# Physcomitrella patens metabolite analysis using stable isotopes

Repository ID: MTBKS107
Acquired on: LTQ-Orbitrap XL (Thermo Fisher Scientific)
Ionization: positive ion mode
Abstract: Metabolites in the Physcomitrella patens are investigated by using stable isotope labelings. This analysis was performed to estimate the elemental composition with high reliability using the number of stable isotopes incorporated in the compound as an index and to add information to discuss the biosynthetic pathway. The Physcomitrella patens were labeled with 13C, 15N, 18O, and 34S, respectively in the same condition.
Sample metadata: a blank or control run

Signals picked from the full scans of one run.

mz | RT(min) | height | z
245.120 | 18.89 | 3.2e3 | -
198.402 | 18.93 | 4.9e3 | -
448.275 | 18.93 | 4.8e3 | -
578.497 | 18.93 | 3.1e3 | -
578.328 | 18.98 | 3.3e3 | -
100.112 | 19.06 | 3.3e3 | -
400.218 | 19.10 | 4.8e3 | -
252.181 | 19.10 | 4.5e3 | -
159.149 | 19.15 | 7.1e3 | -
268.212 | 19.15 | 5.1e3 | -
144.138 | 19.15 | 3.2e3 | -
298.222 | 19.28 | 8.6e3 | -
245.161 | 19.37 | 1.1e4 | -
115.112 | 19.37 | 5.9e3 | -
140.951 | 19.37 | 3.3e3 | -
227.150 | 19.37 | 3.2e3 | -
167.055 | 19.41 | 1.4e4 | -
225.061 | 19.41 | 1.2e4 | -
224.067 | 19.41 | 1.0e4 | -
508.189 | 19.41 | 3.5e3 | -
307.999 | 19.41 | 3.0e3 | -
184.082 | 19.41 | 3.0e3 | -
357.062 | 19.45 | 5.0e3 | -
371.101 | 19.45 | 3.2e3 | -
160.133 | 19.50 | 5.3e3 | -
385.207 | 19.50 | 3.1e3 | -
297.082 | 19.54 | 5.5e3 | -
520.333 | 19.54 | 4.0e3 | -
492.302 | 19.54 | 3.9e3 | -
315.093 | 19.59 | 3.2e3 | -
141.953 | 19.59 | 2.9e3 | -
282.191 | 19.63 | 3.8e3 | -
464.374 | 19.72 | 7.0e3 | -
473.439 | 19.72 | 5.4e3 | -
110.522 | 19.72 | 5.2e3 | -
263.175 | 19.72 | 3.0e3 | -
244.238 | 19.76 | 4.5e3 | -
102.128 | 19.80 | 1.0e4 | -
235.153 | 19.80 | 7.0e3 | -
343.207 | 19.80 | 4.6e3 | -
444.244 | 19.85 | 4.6e3 | -
116.107 | 19.85 | 3.2e3 | -
280.175 | 19.89 | 8.7e3 | -
802.440 | 19.89 | 6.5e3 | -
198.399 | 19.89 | 5.1e3 | -
227.150 | 19.93 | 1.1e4 | -
586.333 | 19.93 | 3.9e3 | -
242.139 | 19.98 | 3.0e3 | -
370.226 | 20.02 | 8.0e3 | -
273.217 | 20.02 | 5.8e3 | -
127.100 | 20.02 | 3.8e3 | -
312.238 | 20.02 | 3.6e3 | -
564.359 | 20.02 | 3.3e3 | -
158.096 | 20.02 | 2.9e3 | -
334.295 | 20.11 | 5.4e3 | -
242.035 | 20.11 | 4.2e3 | -
478.279 | 20.15 | 5.7e3 | -
203.139 | 20.15 | 4.0e3 | -
392.373 | 20.19 | 3.7e3 | -
578.453 | 20.19 | 3.6e3 | -
152.017 | 20.32 | 5.4e3 | -
110.522 | 20.32 | 5.4e3 | -
117.091 | 20.32 | 3.8e3 | -
786.253 | 20.32 | 3.8e3 | -
210.170 | 20.36 | 9.1e3 | -
203.175 | 20.36 | 3.6e3 | -
194.139 | 20.36 | 3.2e3 | -
464.268 | 20.41 | 3.8e3 | -
171.102 | 20.45 | 3.7e3 | -
338.254 | 20.45 | 3.4e3 | -
203.139 | 20.54 | 5.5e3 | -
223.154 | 20.58 | 1.1e4 | -
300.217 | 20.67 | 5.0e3 | -
198.395 | 20.67 | 4.0e3 | -
110.522 | 20.76 | 5.7e3 | -
252.181 | 20.80 | 3.3e3 | -
416.228 | 20.84 | 9.7e3 | 1
578.386 | 20.84 | 3.9e3 | -
195.091 | 20.84 | 3.2e3 | -
578.165 | 21.01 | 4.1e3 | -
232.154 | 21.10 | 9.1e3 | -
110.521 | 21.10 | 4.3e3 | -
578.120 | 21.10 | 3.1e3 | -
534.312 | 21.15 | 1.3e4 | -
262.201 | 21.15 | 3.5e3 | -
282.227 | 21.36 | 8.8e3 | -
860.272 | 21.36 | 4.4e3 | -
161.470 | 21.41 | 3.3e3 | -
578.264 | 21.45 | 3.5e3 | -
284.207 | 21.49 | 1.1e4 | -
281.207 | 21.58 | 3.9e3 | -
578.338 | 21.62 | 1.1e4 | -
606.370 | 21.62 | 1.0e4 | -
591.359 | 21.62 | 8.9e3 | -
245.138 | 21.75 | 5.6e3 | -
262.165 | 21.79 | 1.4e4 | -
291.200 | 21.79 | 6.4e3 | -
357.062 | 21.79 | 4.6e3 | -
170.118 | 21.88 | 1.1e4 | -
152.017 | 21.88 | 6.6e3 | -
578.367 | 21.92 | 3.5e3 | -
578.283 | 21.92 | 3.1e3 | -
151.035 | 21.92 | 3.0e3 | -
622.365 | 21.97 | 4.0e3 | -
680.443 | 22.01 | 6.3e3 | -
110.522 | 22.10 | 5.5e3 | -
195.084 | 22.14 | 3.7e3 | -
171.146 | 22.14 | 3.5e3 | -
195.091 | 22.14 | 3.1e3 | -
302.160 | 22.22 | 3.1e3 | -
328.233 | 22.27 | 5.1e3 | -
290.160 | 22.31 | 5.3e3 | -
380.264 | 22.31 | 3.5e3 | -
145.122 | 22.35 | 4.0e3 | -
273.133 | 22.35 | 3.8e3 | -
354.285 | 22.35 | 3.6e3 | -
278.046 | 22.40 | 6.7e3 | -
292.212 | 22.53 | 1.2e4 | -
238.165 | 22.53 | 2.9e3 | -
198.390 | 22.57 | 5.8e3 | -
578.358 | 22.57 | 5.1e3 | -
109.022 | 22.57 | 4.9e3 | -
578.278 | 22.57 | 4.8e3 | -
111.522 | 22.57 | 3.2e3 | -
377.236 | 22.57 | 3.2e3 | -
300.253 | 22.57 | 3.2e3 | -
464.358 | 22.57 | 3.1e3 | -
161.469 | 22.57 | 2.9e3 | -
110.522 | 22.66 | 7.3e3 | -
578.313 | 22.66 | 3.1e3 | -
372.259 | 22.87 | 4.0e3 | -
360.228 | 23.04 | 7.7e3 | -
110.522 | 23.04 | 6.1e3 | -
198.386 | 23.04 | 4.2e3 | -
152.017 | 23.09 | 4.3e3 | -
161.469 | 23.17 | 3.0e3 | -
306.227 | 23.30 | 8.0e3 | -
173.099 | 23.30 | 3.4e3 | -
319.231 | 23.30 | 3.1e3 | -
578.377 | 23.35 | 3.5e3 | -
128.951 | 23.35 | 3.3e3 | -
578.273 | 23.35 | 3.2e3 | -
198.387 | 23.39 | 5.7e3 | -
578.258 | 23.39 | 3.9e3 | -
835.533 | 23.39 | 3.6e3 | -
130.522 | 23.39 | 3.0e3 | -
171.035 | 23.52 | 7.6e3 | -
278.160 | 23.52 | 7.0e3 | -
182.190 | 23.60 | 5.9e3 | -
152.017 | 23.65 | 4.8e3 | -
232.170 | 23.65 | 4.8e3 | -
200.184 | 23.69 | 5.8e3 | -
577.923 | 23.73 | 3.6e3 | -
132.004 | 23.77 | 1.4e4 | -
173.117 | 23.77 | 3.8e3 | -
258.170 | 23.82 | 9.0e3 | -
577.995 | 23.86 | 3.6e3 | -
130.008 | 23.90 | 7.4e3 | -
171.102 | 23.90 | 4.5e3 | -
231.123 | 23.90 | 3.2e3 | -
145.122 | 23.94 | 5.0e3 | -
152.017 | 23.94 | 4.7e3 | -
578.156 | 23.94 | 3.3e3 | -
152.477 | 23.94 | 3.0e3 | -
578.034 | 23.99 | 3.4e3 | -
210.170 | 24.03 | 7.0e3 | -
367.194 | 24.03 | 2.9e3 | -
578.094 | 24.07 | 3.0e3 | -
115.075 | 24.07 | 2.9e3 | -
434.420 | 24.12 | 3.5e3 | -
273.168 | 24.12 | 3.5e3 | -
372.238 | 24.12 | 3.2e3 | -
338.254 | 24.12 | 3.1e3 | -
295.212 | 24.16 | 3.2e3 | -
152.017 | 24.16 | 3.0e3 | -
294.228 | 24.24 | 8.2e3 | -
110.522 | 24.24 | 5.2e3 | -
297.246 | 24.24 | 3.5e3 | -
249.170 | 24.24 | 3.2e3 | -
231.159 | 24.29 | 4.0e3 | -
276.144 | 24.29 | 3.0e3 | -
340.269 | 24.37 | 4.2e3 | -
578.384 | 24.37 | 3.7e3 | -
578.340 | 24.37 | 3.5e3 | -
364.342 | 24.37 | 3.5e3 | -
199.096 | 24.37 | 3.1e3 | -
248.149 | 24.37 | 3.1e3 | -
224.988 | 24.37 | 3.0e3 | -
202.144 | 24.46 | 4.9e3 | -
578.258 | 24.46 | 3.6e3 | -
184.003 | 24.50 | 5.7e3 | -
195.091 | 24.50 | 3.5e3 | -
169.122 | 24.50 | 3.3e3 | -
114.091 | 24.54 | 3.0e3 | -
310.222 | 24.59 | 6.4e3 | -
289.165 | 24.59 | 4.7e3 | -
578.236 | 24.59 | 3.4e3 | -
290.233 | 24.63 | 6.0e3 | -
198.389 | 24.63 | 5.6e3 | -
247.154 | 24.63 | 2.9e3 | -
110.522 | 24.67 | 6.7e3 | -
1121.998 | 24.67 | 3.2e3 | -
578.422 | 24.67 | 3.2e3 | -
578.402 | 24.67 | 3.0e3 | -
324.202 | 24.71 | 6.3e3 | -
308.207 | 24.76 | 1.1e4 | -
176.013 | 24.76 | 7.9e3 | -
198.390 | 24.76 | 5.6e3 | -
292.175 | 24.76 | 4.4e3 | -
578.320 | 24.76 | 4.1e3 | -
578.283 | 24.76 | 4.0e3 | -
578.211 | 24.76 | 3.5e3 | -
321.210 | 24.76 | 3.3e3 | -
260.186 | 24.80 | 8.2e3 | -
282.227 | 24.80 | 6.4e3 | -
254.196 | 24.80 | 4.4e3 | -
352.197 | 24.80 | 3.6e3 | -
237.148 | 24.80 | 3.3e3 | -
211.096 | 24.80 | 3.3e3 | -
262.201 | 24.80 | 3.0e3 | -
324.238 | 24.88 | 3.6e3 | -
377.236 | 24.88 | 3.5e3 | -
578.088 | 24.88 | 3.0e3 | -
244.154 | 24.93 | 3.7e3 | -
367.193 | 24.97 | 3.3e3 | -
209.117 | 25.01 | 3.5e3 | -
300.217 | 25.01 | 3.0e3 | -
161.469 | 25.05 | 3.2e3 | -
174.128 | 25.10 | 1.4e4 | -
578.227 | 25.10 | 3.7e3 | -
151.035 | 25.10 | 3.2e3 | -
578.129 | 25.10 | 3.2e3 | -
266.196 | 25.18 | 1.2e4 | -
110.008 | 25.18 | 4.5e3 | -
238.165 | 25.18 | 3.6e3 | -
221.138 | 25.23 | 3.6e3 | -
340.197 | 25.23 | 3.1e3 | -
199.096 | 25.23 | 3.0e3 | -
388.317 | 25.31 | 5.2e3 | -
227.164 | 25.31 | 4.6e3 | -
346.186 | 25.31 | 3.6e3 | -
266.160 | 25.36 | 7.0e3 | -
343.259 | 25.36 | 4.5e3 | -
578.010 | 25.36 | 3.8e3 | -
267.159 | 25.36 | 3.1e3 | -
268.212 | 25.40 | 4.1e3 | -
302.160 | 25.44 | 3.3e3 | -
109.101 | 25.49 | 1.3e4 | -
578.069 | 25.49 | 3.5e3 | -
119.014 | 25.53 | 1.3e4 | -
110.522 | 25.57 | 6.4e3 | -
187.959 | 25.57 | 3.9e3 | -
101.071 | 25.57 | 3.5e3 | -
213.160 | 25.57 | 3.3e3 | -
286.238 | 25.57 | 3.0e3 | -
131.162 | 25.57 | 3.0e3 | -
128.107 | 25.61 | 5.4e3 | -
369.231 | 25.61 | 3.2e3 | -
266.233 | 25.66 | 7.2e3 | -
283.225 | 25.66 | 3.9e3 | -
338.217 | 25.66 | 3.4e3 | -
386.015 | 25.70 | 6.1e3 | -
125.096 | 25.70 | 3.3e3 | -
242.035 | 25.70 | 3.0e3 | -
152.017 | 25.74 | 5.3e3 | -
225.112 | 25.74 | 3.8e3 | -
252.046 | 25.79 | 8.1e3 | -
314.196 | 25.79 | 7.4e3 | -
283.024 | 25.79 | 6.1e3 | -
149.953 | 25.79 | 3.3e3 | -
130.522 | 25.79 | 3.2e3 | -
198.388 | 25.83 | 6.1e3 | -
255.123 | 25.83 | 5.4e3 | -
137.096 | 25.83 | 3.9e3 | -
253.180 | 25.83 | 3.8e3 | -
256.154 | 25.83 | 3.7e3 | -
416.228 | 25.83 | 3.6e3 | -
368.264 | 25.83 | 3.4e3 | -
188.630 | 25.83 | 3.2e3 | -
218.139 | 25.83 | 3.1e3 | -
578.192 | 25.83 | 2.9e3 | -
179.064 | 25.87 | 7.2e3 | -
201.112 | 25.87 | 6.0e3 | -
578.177 | 25.87 | 3.2e3 | -
272.149 | 25.91 | 3.8e3 | -
287.149 | 25.91 | 3.5e3 | -
349.241 | 25.95 | 3.1e3 | -
578.051 | 26.00 | 3.8e3 | -
153.127 | 26.00 | 3.1e3 | -
265.104 | 26.13 | 5.5e3 | -
186.930 | 26.13 | 3.6e3 | -
285.170 | 26.13 | 3.1e3 | -
144.982 | 26.13 | 3.0e3 | -
262.201 | 26.17 | 3.2e3 | -
460.254 | 26.17 | 3.1e3 | -
185.117 | 26.21 | 5.5e3 | -
225.043 | 26.30 | 4.2e3 | -
308.243 | 26.30 | 3.6e3 | -
299.149 | 26.30 | 2.9e3 | -
382.244 | 26.34 | 7.6e3 | -
301.165 | 26.34 | 3.8e3 | -
178.009 | 26.34 | 3.4e3 | -
139.075 | 26.34 | 3.3e3 | -
448.273 | 26.38 | 1.1e4 | -
129.543 | 26.38 | 7.5e3 | -
263.058 | 26.38 | 5.0e3 | -
101.096 | 26.38 | 4.9e3 | -
427.273 | 26.38 | 3.5e3 | -
367.194 | 26.42 | 3.8e3 | -
315.180 | 26.42 | 3.1e3 | -
144.982 | 26.51 | 3.1e3 | -
311.222 | 26.51 | 3.0e3 | -
361.241 | 26.51 | 3.0e3 | -
289.043 | 26.55 | 6.7e3 | -
110.522 | 26.55 | 6.5e3 | -
183.988 | 26.55 | 6.0e3 | -
184.933 | 26.55 | 5.5e3 | -
223.068 | 26.55 | 5.3e3 | -
169.977 | 26.55 | 3.8e3 | -
118.069 | 26.55 | 3.1e3 | -
273.133 | 26.55 | 3.0e3 | -
103.095 | 26.59 | 3.6e3 | -
151.112 | 26.59 | 3.2e3 | -
384.259 | 26.59 | 3.1e3 | -
269.138 | 26.64 | 4.0e3 | -
217.107 | 26.64 | 3.2e3 | -
260.089 | 26.68 | 4.1e3 | -
131.162 | 26.68 | 3.3e3 | -
786.253 | 26.68 | 3.3e3 | -
322.186 | 26.72 | 4.5e3 | -
245.988 | 26.76 | 7.2e3 | -
376.039 | 26.76 | 4.4e3 | -
187.960 | 26.76 | 4.0e3 | -
341.196 | 26.76 | 3.1e3 | -
198.393 | 26.81 | 7.1e3 | -
346.186 | 26.81 | 5.7e3 | -
325.249 | 26.81 | 4.1e3 | -
325.201 | 26.81 | 3.3e3 | -
326.254 | 26.85 | 7.8e3 | -
388.317 | 26.85 | 4.8e3 | -
332.170 | 26.85 | 3.0e3 | -
363.221 | 26.89 | 5.9e3 | -
468.299 | 26.89 | 4.8e3 | -
504.281 | 26.89 | 4.1e3 | -
342.227 | 26.89 | 4.1e3 | -
167.107 | 26.89 | 3.6e3 | -
389.273 | 26.89 | 3.2e3 | -
342.191 | 26.89 | 3.0e3 | -
494.333 | 26.89 | 3.0e3 | -
353.214 | 26.89 | 3.0e3 | -
216.159 | 26.93 | 1.2e4 | -
261.217 | 26.93 | 7.8e3 | -
464.373 | 26.93 | 6.3e3 | -
466.283 | 26.93 | 5.2e3 | -
370.226 | 26.93 | 4.7e3 | -
290.233 | 26.93 | 3.1e3 | -
127.100 | 26.98 | 9.2e3 | -
343.207 | 26.98 | 7.4e3 | -
440.285 | 26.98 | 5.7e3 | -
408.296 | 26.98 | 5.2e3 | -
316.188 | 26.98 | 4.8e3 | -
244.238 | 26.98 | 3.6e3 | -
392.373 | 26.98 | 3.2e3 | -
496.275 | 26.98 | 3.2e3 | -
384.238 | 26.98 | 3.1e3 | -
307.194 | 27.02 | 5.0e3 | -
288.217 | 27.06 | 8.7e3 | -
324.238 | 27.06 | 5.7e3 | -
223.059 | 27.06 | 3.5e3 | -
188.626 | 27.06 | 3.4e3 | -
442.265 | 27.10 | 8.9e3 | -
252.204 | 27.10 | 8.3e3 | -
188.626 | 27.10 | 5.2e3 | -
188.630 | 27.10 | 4.8e3 | -
188.620 | 27.10 | 4.7e3 | -
188.640 | 27.10 | 4.3e3 | -
188.631 | 27.10 | 4.3e3 | -
300.253 | 27.10 | 3.9e3 | -
188.623 | 27.10 | 3.8e3 | -
188.610 | 27.10 | 3.8e3 | -
188.636 | 27.10 | 3.7e3 | -
802.440 | 27.10 | 3.4e3 | -
188.648 | 27.10 | 3.2e3 | -
188.649 | 27.10 | 3.1e3 | -
133.086 | 27.14 | 9.7e3 | -
334.186 | 27.14 | 8.7e3 | -
145.122 | 27.14 | 6.8e3 | -
342.300 | 27.14 | 4.9e3 | -
188.623 | 27.14 | 4.8e3 | -
188.630 | 27.14 | 4.1e3 | -
188.624 | 27.14 | 4.0e3 | -
320.170 | 27.14 | 3.7e3 | -
578.389 | 27.14 | 3.5e3 | -
396.259 | 27.14 | 3.1e3 | -
188.607 | 27.14 | 3.0e3 | -
379.252 | 27.14 | 2.9e3 | -
322.222 | 27.18 | 6.7e3 | -
364.269 | 27.18 | 6.4e3 | -
333.210 | 27.18 | 5.2e3 | -
188.632 | 27.18 | 4.7e3 | -
